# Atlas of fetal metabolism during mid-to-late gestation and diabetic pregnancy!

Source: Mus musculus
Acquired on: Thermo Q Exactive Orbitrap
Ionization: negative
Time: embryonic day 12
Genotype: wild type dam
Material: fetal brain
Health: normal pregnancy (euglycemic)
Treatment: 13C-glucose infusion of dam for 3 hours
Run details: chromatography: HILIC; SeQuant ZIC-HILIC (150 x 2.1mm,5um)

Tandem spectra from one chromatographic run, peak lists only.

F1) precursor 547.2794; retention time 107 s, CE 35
strong (>30%): 485.279
weak (<5%): 53.921

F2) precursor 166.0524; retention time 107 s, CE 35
strong (>30%): 79.956 166.052
medium (5-30%): 68.994
weak (<5%): 80.964 150.007 151.004

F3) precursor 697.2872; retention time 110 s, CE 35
strong (>30%): 60.991
weak (<5%): 297.124

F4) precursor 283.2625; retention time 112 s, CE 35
strong (>30%): 283.262
weak (<5%): 283.139 283.328

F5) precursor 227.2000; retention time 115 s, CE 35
strong (>30%): 227.200
weak (<5%): 209.164

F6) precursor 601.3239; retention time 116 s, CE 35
strong (>30%): 128.033 143.044 210.087
medium (5-30%): 74.023 86.023 99.055 146.044 153.065 160.006 167.044 177.032 179.044 185.055 254.077 272.087 306.075
weak (<5%): 145.060 166.097 167.081 197.055

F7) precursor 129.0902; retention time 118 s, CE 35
strong (>30%): 85.064 87.044
medium (5-30%): 81.048 88.039

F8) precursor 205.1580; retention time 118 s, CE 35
strong (>30%): 205.158
weak (<5%): 75.007

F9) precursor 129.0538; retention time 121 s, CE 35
strong (>30%): 58.992 68.994 129.054
medium (5-30%): 85.028 89.063 101.059

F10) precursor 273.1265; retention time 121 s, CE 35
strong (>30%): 78.957 93.033 114.054 207.147
medium (5-30%): 56.940 62.884 70.052 121.880 148.999 158.026 189.139 190.122

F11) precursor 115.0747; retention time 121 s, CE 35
strong (>30%): 115.075
medium (5-30%): 71.012
weak (<5%): 56.357 71.048 74.518 94.782 112.472

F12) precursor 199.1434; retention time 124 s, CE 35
strong (>30%): 181.133
medium (5-30%): 128.995
